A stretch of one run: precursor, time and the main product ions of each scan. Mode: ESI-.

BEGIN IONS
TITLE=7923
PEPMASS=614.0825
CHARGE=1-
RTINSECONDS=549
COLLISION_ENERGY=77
428.909 40
204.068 692
171.952 38
141.017 256
137.155 41
122.065 999
117.859 43
76.032 121
END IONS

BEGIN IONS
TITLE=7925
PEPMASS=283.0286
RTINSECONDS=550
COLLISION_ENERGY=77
245.259 81
201.025 675
122.139 84
118.970 117
63.951 79
59.014 999
END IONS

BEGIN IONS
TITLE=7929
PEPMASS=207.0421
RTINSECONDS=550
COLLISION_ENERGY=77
198.776 12
161.010 22
122.065 107
101.981 19
76.032 67
61.988 999
END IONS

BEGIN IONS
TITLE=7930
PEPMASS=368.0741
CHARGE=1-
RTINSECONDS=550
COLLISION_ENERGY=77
339.234 34
273.304 26
204.068 95
141.018 33
122.065 999
76.032 229
59.014 69
END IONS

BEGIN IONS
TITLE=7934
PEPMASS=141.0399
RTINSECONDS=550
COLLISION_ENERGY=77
59.014 999
END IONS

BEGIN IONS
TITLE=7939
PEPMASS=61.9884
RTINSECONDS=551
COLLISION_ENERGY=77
61.988 999
45.994 85
END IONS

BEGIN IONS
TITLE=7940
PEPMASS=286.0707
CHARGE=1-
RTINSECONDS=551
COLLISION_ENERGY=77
243.365 45
204.068 63
188.253 50
158.316 45
122.065 999
76.032 270
67.144 43
END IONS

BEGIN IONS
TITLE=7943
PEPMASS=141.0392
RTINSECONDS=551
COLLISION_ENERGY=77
59.014 999
END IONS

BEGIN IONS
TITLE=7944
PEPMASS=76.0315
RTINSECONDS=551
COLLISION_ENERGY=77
76.032 999
65.036 93
63.647 94
62.593 105
51.828 103
END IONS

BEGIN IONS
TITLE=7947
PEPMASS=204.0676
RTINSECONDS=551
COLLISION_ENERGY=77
122.065 999
76.032 741
59.014 22
END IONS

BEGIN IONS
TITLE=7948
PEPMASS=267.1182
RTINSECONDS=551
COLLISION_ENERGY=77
122.065 999
76.032 497
62.029 26
END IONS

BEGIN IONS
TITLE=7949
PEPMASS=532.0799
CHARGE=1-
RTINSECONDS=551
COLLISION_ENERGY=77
272.759 24
253.018 30
204.068 334
141.017 122
122.065 999
76.031 143
63.971 27
59.014 110
END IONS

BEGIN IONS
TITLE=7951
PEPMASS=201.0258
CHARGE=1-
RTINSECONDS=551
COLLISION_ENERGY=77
201.026 48
157.037 62
131.863 24
119.017 55
59.014 999
END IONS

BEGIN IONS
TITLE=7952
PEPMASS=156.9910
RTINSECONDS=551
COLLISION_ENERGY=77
70.095 48
59.014 999
41.982 57
END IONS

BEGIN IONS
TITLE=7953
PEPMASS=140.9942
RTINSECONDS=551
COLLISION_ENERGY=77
59.014 999
END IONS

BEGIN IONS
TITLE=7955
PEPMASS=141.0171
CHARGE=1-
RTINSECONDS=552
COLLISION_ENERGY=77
59.014 999
END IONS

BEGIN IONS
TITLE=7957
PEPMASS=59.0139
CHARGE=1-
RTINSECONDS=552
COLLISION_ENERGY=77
59.014 999
END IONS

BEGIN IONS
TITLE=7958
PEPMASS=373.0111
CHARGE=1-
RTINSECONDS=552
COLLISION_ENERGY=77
244.004 35
196.852 38
150.027 39
141.017 658
127.001 748
115.894 35
59.014 999
END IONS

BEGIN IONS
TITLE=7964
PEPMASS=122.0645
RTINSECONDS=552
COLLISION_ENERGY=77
122.065 271
76.032 999
END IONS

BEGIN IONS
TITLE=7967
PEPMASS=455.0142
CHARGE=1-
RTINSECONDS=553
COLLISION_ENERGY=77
392.445 56
379.698 56
338.748 52
141.017 800
127.002 797
59.014 999
END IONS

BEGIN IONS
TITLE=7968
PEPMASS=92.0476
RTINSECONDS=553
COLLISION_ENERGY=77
92.048 999
75.870 29
55.741 28
END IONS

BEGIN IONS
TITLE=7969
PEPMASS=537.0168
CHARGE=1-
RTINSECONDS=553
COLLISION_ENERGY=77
223.021 74
141.017 999
127.001 844
59.014 722
END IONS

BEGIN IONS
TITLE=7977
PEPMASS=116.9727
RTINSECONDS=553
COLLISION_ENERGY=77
99.926 320
73.030 476
59.014 999
54.054 248
END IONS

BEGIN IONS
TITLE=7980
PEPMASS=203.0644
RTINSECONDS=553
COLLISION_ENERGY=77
121.061 963
115.838 103
76.032 396
75.029 278
61.989 316
59.014 999
END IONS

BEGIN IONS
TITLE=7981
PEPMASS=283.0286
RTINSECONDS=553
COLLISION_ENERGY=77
201.025 555
59.503 98
59.014 999
END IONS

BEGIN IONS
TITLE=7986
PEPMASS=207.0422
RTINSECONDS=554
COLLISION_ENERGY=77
122.065 102
77.000 16
76.032 67
61.988 999
47.996 14
END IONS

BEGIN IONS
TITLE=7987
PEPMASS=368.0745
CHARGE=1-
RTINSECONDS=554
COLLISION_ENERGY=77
204.068 96
122.065 999
76.032 226
68.915 41
59.014 84
END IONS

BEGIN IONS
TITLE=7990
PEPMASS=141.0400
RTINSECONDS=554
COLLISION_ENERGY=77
59.014 999
END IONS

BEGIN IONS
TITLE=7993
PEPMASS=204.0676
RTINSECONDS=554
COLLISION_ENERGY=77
122.065 999
76.032 688
73.936 10
59.014 38
END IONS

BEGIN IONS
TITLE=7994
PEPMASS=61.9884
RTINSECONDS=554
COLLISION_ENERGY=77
61.988 999
45.994 61
END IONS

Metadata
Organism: Escherichia coli
Acquired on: Thermo Orbitrap Exploris 240
Strain: clinical isolate
Material: bacterial cell pellet
Dose: 4x MIC
Time: 0 h
Title: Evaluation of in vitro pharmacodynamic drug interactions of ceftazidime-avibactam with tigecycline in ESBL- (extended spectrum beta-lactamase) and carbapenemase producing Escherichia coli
